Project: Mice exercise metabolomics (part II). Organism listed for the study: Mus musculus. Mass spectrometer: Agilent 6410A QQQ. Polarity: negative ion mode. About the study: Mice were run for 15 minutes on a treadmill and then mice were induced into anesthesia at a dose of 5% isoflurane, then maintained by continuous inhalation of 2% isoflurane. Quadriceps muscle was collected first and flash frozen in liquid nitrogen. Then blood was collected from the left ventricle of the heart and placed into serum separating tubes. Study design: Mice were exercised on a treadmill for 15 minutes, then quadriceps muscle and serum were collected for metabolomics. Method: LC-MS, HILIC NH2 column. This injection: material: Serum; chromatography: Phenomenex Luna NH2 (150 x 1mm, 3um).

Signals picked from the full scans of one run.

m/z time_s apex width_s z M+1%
145.056 950 9.8e3 5 1 9
159.073 950 8.2e3 9 1 11
132.942 950 7.4e3 114 - -
187.104 951 3.0e4 6 1 12
131.044 953 7.6e3 8 - -
613.146 954 4.2e3 9 1 28
600.118 956 8.6e3 9 1 26
135.039 956 5.5e3 9 - -
133.025 957 1.2e5 8 1 5
137.038 957 4.8e4 8 - -
115.014 957 2.5e4 8 1 5
119.029 957 1.3e4 9 - -
71.023 957 4.8e3 9 - -
586.102 959 1.0e4 8 1 26
236.871 959 5.6e3 42 - -
220.898 959 5.2e3 12 - -
255.243 962 4.7e3 12 - -
129.027 967 1.1e4 8 1 6
357.097 967 5.7e3 16 - -
265.051 968 1.6e4 8 - -
606.079 969 7.7e3 9 1 26
171.075 971 1.4e4 8 1 12
127.084 971 3.9e3 8 1 14
133.021 974 1.2e4 15 - -
134.925 974 9.9e3 7 - -
255.238 974 4.8e3 95 - -
322.052 976 1.9e4 7 1 13
565.054 976 6.9e3 7 1 20
132.944 978 7.9e3 30 - -
207.077 980 1.0e4 28 - -
210.922 980 7.8e3 35 - -
154.954 981 1.6e4 33 - -
207.076 981 1.2e4 25 - -
188.909 981 5.1e3 20 - -
220.895 981 4.9e3 32 - -
114.932 981 4.7e3 13 - -
172.966 982 2.8e4 30 - -
175.050 982 2.3e4 24 1 13
232.928 983 5.0e3 19 - -
172.964 984 2.7e4 24 - -
